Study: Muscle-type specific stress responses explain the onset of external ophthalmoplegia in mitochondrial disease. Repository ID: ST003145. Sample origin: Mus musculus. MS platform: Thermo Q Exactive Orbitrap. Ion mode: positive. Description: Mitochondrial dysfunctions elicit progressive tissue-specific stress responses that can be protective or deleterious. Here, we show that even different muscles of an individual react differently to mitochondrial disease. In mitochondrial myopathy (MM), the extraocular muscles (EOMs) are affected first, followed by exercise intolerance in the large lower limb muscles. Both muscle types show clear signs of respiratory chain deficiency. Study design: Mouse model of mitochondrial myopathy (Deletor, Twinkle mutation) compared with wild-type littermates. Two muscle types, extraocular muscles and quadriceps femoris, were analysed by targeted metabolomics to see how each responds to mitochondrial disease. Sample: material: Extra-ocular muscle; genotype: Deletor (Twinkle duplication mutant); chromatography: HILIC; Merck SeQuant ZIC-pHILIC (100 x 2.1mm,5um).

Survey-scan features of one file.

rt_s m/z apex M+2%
653 132.067 8.7e6 -
653 388.160 2.5e6 -
653 644.244 2.3e6 -
654 249.156 4.0e6 -
654 650.299 3.5e6 -
654 439.160 2.8e6 -
655 132.077 5.0e9 -
655 263.146 2.2e8 1
655 133.074 5.4e7 -
655 519.230 1.5e7 -
655 264.143 3.8e6 -
655 72.055 3.6e6 -
656 525.285 1.4e7 -
656 87.079 3.2e6 -
656 394.215 2.6e6 -
657 132.036 8.9e6 -
657 131.915 3.0e6 -
658 132.092 5.7e6 -
660 132.072 3.6e7 -
660 132.068 1.1e7 -
660 132.117 9.7e6 -
660 278.146 3.2e6 -
661 132.062 8.0e6 -
661 132.087 7.3e6 -
662 132.081 3.4e7 -
663 147.076 1.4e8 1
663 130.050 7.2e7 3
663 114.066 6.7e6 -
663 132.088 5.8e6 -
663 132.064 5.1e6 -
663 84.044 4.3e6 -
663 230.096 3.9e6 -
663 128.018 2.2e6 -
664 132.072 3.1e7 -
664 133.061 5.2e6 -
668 148.060 9.8e7 -
668 72.055 2.6e6 -
668 102.055 2.2e6 -
669 133.074 3.6e7 -
669 132.118 5.7e6 -
671 118.086 2.0e7 -
672 132.037 5.2e6 -
674 184.073 5.2e7 -
674 146.092 8.6e6 -
674 176.055 6.5e6 -
674 132.093 2.6e6 -
676 59.061 3.3e6 -
677 132.073 2.1e7 -
677 104.071 1.7e7 -
678 224.128 3.4e6 -
678 162.076 2.3e6 -
679 216.063 1.5e7 -
679 210.087 3.6e6 -
679 271.104 2.4e6 -
681 227.114 5.7e7 1
681 130.050 2.9e7 -
682 104.071 5.8e7 -
682 118.086 2.2e7 -
683 560.079 1.5e7 4
684 134.045 2.3e7 1
684 86.060 6.3e6 -
685 104.071 5.8e7 -
685 87.044 6.2e6 -
686 74.096 8.2e6 -
686 306.058 2.3e6 -
687 173.021 2.5e7 2
687 106.050 1.3e7 -
687 489.114 1.1e7 4
687 76.039 1.0e7 -
687 98.984 2.5e6 -
689 276.119 2.6e6 -
689 60.081 2.5e6 -
691 325.043 3.2e6 -
692 76.039 1.8e7 -
693 171.113 2.2e6 -
694 212.043 1.1e7 -
694 102.128 2.3e6 -
696 106.086 1.8e7 -
696 218.113 2.6e6 -
697 176.103 5.6e7 1
697 212.095 2.7e7 5
697 74.096 1.2e7 -
698 159.076 1.8e7 1
699 59.061 2.5e6 -
699 171.005 2.4e6 -
700 137.046 8.2e6 -
702 106.086 2.3e7 -
702 83.060 3.4e6 -
704 360.150 5.5e6 -
704 241.129 4.5e6 -
705 74.096 7.7e6 -
705 88.112 5.9e6 -
706 158.154 2.2e7 -
706 102.128 1.2e7 -
706 118.061 1.2e7 -
706 59.061 2.4e6 -
709 137.046 4.6e7 -
709 697.101 9.5e6 7
709 74.096 7.7e6 -
709 104.071 3.7e6 -
710 349.054 1.3e8 2
711 158.154 4.0e7 -
713 156.077 4.3e6 -
713 88.112 4.1e6 -
714 83.060 2.5e6 -
719 142.026 5.5e6 -
720 146.118 9.1e6 -
723 74.096 9.8e6 -
723 156.077 8.6e6 -
723 114.066 2.4e6 -
724 335.074 2.3e6 -
726 158.154 8.7e7 -
726 278.064 2.8e6 -
726 83.060 2.7e6 -
726 233.113 2.2e6 -
735 159.157 5.8e6 -
735 522.203 5.8e6 6
737 132.077 9.2e6 -
737 74.096 8.6e6 -
737 261.037 7.5e6 1
737 283.019 5.8e6 -
737 243.026 5.0e6 -
740 64.016 2.9e6 -
741 74.097 7.7e6 -
744 156.077 1.2e7 1
746 118.086 1.4e7 -
746 64.016 4.4e6 -
747 74.096 9.5e6 -
752 128.954 1.1e7 -
753 62.982 5.8e6 -
753 364.065 2.8e6 2
754 142.948 5.5e6 -
754 203.053 4.4e6 1
754 234.077 4.0e6 -
759 278.064 4.7e6 3
759 261.037 3.2e6 -
760 283.019 1.6e7 2
760 305.098 1.1e7 2
760 327.080 7.8e6 2
761 62.982 1.1e7 -
761 156.077 1.1e7 -
761 305.001 7.5e6 2
761 326.983 2.4e6 2
763 64.016 1.1e7 -
763 142.948 6.0e6 -
766 62.982 1.4e7 -
767 64.016 1.4e7 -
767 164.930 7.1e6 -
768 114.066 2.3e6 -
770 168.946 1.9e7 -
770 106.972 4.0e6 -
771 62.982 1.6e7 -
772 204.923 2.8e6 -
773 186.912 3.5e6 -
773 226.904 3.3e6 -
773 132.077 2.3e6 -
774 168.946 2.2e7 -
774 64.016 1.6e7 -
774 106.972 4.3e6 -
775 64.016 1.6e7 -
775 74.096 1.1e7 -
778 128.953 1.0e8 -
778 62.982 1.9e7 -
779 74.096 1.0e7 -
781 83.060 2.4e6 -
781 114.066 2.3e6 -
781 105.042 2.3e6 -
782 128.953 1.1e8 -
782 62.982 2.0e7 -
782 156.077 5.5e6 -
782 106.972 4.9e6 -
785 64.016 1.8e7 -
786 158.154 3.1e6 -
787 128.953 1.2e8 1
787 168.946 3.0e7 -
787 62.982 2.5e7 -
787 64.016 2.2e7 -
787 234.918 2.1e7 -
787 118.086 1.9e7 -
787 74.096 1.3e7 -
787 296.918 7.6e6 -
787 106.972 5.5e6 -
787 156.077 5.1e6 -
787 318.900 4.8e6 -
787 212.936 3.8e6 2
787 380.900 3.7e6 3
787 252.928 3.7e6 -
787 83.060 3.1e6 -
787 105.042 2.9e6 -
787 526.883 2.7e6 5
787 274.936 2.5e6 3
787 402.882 2.4e6 -
788 274.910 1.9e7 -
788 340.882 7.2e6 2
794 64.016 1.8e7 -
796 142.948 2.4e6 -
799 83.060 2.8e6 -
800 118.086 1.6e7 -
800 64.016 1.6e7 -
802 64.016 1.5e7 -
803 74.097 9.0e6 -
803 164.921 2.9e6 -
814 62.982 1.0e7 -
816 64.016 6.5e6 -
819 74.096 9.7e6 -
819 64.016 7.9e6 -
822 78.956 5.3e6 -
823 144.927 1.4e7 8
823 184.920 2.9e6 -
833 78.956 7.5e6 -
834 94.930 7.2e6 -
836 132.077 3.5e7 -
836 74.096 1.1e7 -
836 200.894 2.3e6 -
845 160.901 2.3e7 -
845 162.899 3.5e6 -
847 178.873 9.5e6 -
848 94.930 1.7e7 -
849 94.930 1.9e7 -
849 298.813 3.7e6 29
851 78.956 6.0e6 -
851 216.868 3.4e6 20
852 176.875 5.1e7 -
852 118.086 1.6e7 -
852 114.066 2.2e6 -
854 96.928 3.7e6 -
854 276.832 2.7e6 -
855 178.873 1.2e7 -
859 94.930 2.8e7 -
859 74.096 1.3e7 -
859 96.928 3.9e6 -
859 232.842 2.5e6 -
860 176.875 5.7e7 22
860 314.787 3.3e6 -
866 94.930 2.1e7 -
866 74.096 1.0e7 -
870 176.875 3.9e7 -
870 160.901 1.4e7 -
873 78.956 4.2e6 -
875 203.150 5.0e6 -
883 78.956 2.6e6 -
896 118.086 1.3e7 -
899 189.160 2.6e6 1
902 74.097 1.0e7 -
902 62.060 2.5e6 -
911 104.107 1.4e7 -
916 62.060 5.6e6 -
920 132.077 2.7e6 -
924 74.097 1.2e7 -
926 118.086 1.5e7 -
927 104.107 1.3e8 -
929 74.096 1.5e7 -
930 114.066 2.3e6 -
931 105.110 8.1e6 -
936 104.107 1.5e8 -
939 74.096 1.7e7 -
946 74.096 1.7e7 -
946 118.086 1.5e7 -
947 104.107 5.5e7 -
952 74.097 1.4e7 -
952 118.086 1.4e7 -
957 74.097 1.2e7 -
962 118.086 1.3e7 -
970 104.107 7.6e6 -
977 212.095 1.7e7 -
977 147.113 1.5e7 -
981 246.181 1.1e7 1
982 147.113 1.7e7 -
982 130.086 4.1e6 1
988 112.087 2.9e6 -
991 74.096 1.2e7 -
992 112.087 3.8e6 -
1001 74.097 1.1e7 -
1004 74.096 1.2e7 -
1006 118.086 1.4e7 -
1010 74.096 1.1e7 -
1017 74.096 1.1e7 -
1021 112.087 1.0e7 -
1023 175.119 4.1e7 -
1034 112.087 9.4e6 -
1040 74.096 1.1e7 -
1067 118.086 1.3e7 -
1071 74.096 1.1e7 -
1076 112.087 5.2e6 -
1080 112.087 6.1e6 -
1082 74.096 1.1e7 -
1094 74.097 1.0e7 -
1103 118.086 1.3e7 -
1103 112.087 4.2e6 -
1107 74.096 1.0e7 -
1113 112.087 3.7e6 -
1116 118.086 1.3e7 -
1116 74.096 1.2e7 -
1132 74.096 1.1e7 -
1132 112.087 2.8e6 -
1140 118.086 1.2e7 -
1153 118.086 1.1e7 -
1157 74.096 1.0e7 -
1162 74.097 9.6e6 -
1164 74.096 1.1e7 -
1166 74.096 9.8e6 -
1171 118.086 1.1e7 -
1188 74.097 9.0e6 -
1196 118.086 1.2e7 -
1196 74.096 1.1e7 -
1206 118.086 1.0e7 -
1208 74.096 9.3e6 -
1218 118.086 1.1e7 -
1218 74.096 1.0e7 -
1225 194.085 2.2e6 -
1231 74.096 9.8e6 -
1238 118.086 1.1e7 -
1238 74.097 1.1e7 -
1246 74.097 1.0e7 -
1251 118.086 1.1e7 -
1266 74.096 1.1e7 -
1271 132.077 4.7e7 -
1271 74.096 1.2e7 -
1271 118.086 1.2e7 -
1277 327.008 2.5e6 100
1278 118.086 5.9e6 -
1300 83.060 2.3e6 -
1305 74.096 5.7e6 -
1305 83.060 2.3e6 -
1311 83.060 2.7e6 -
1314 118.086 3.6e6 -
1314 83.060 2.8e6 -
1327 118.086 3.3e6 -
1327 83.060 2.8e6 -
1336 74.096 4.8e6 -
1337 83.060 2.9e6 -
1339 74.096 5.4e6 -
1339 114.066 2.2e6 -
1344 83.060 2.9e6 -
1348 74.096 4.7e6 -
1361 83.060 3.7e6 -
1361 114.066 2.5e6 -
1362 74.097 4.7e6 -
1368 83.060 2.5e6 -
1371 74.096 5.4e6 -
1372 83.060 2.9e6 -
1384 118.086 2.5e6 -
1389 83.060 3.0e6 -
1392 74.096 4.4e6 -
1402 118.086 2.5e6 -
1406 83.060 3.1e6 -
1416 83.060 3.5e6 -
1422 83.060 3.0e6 -
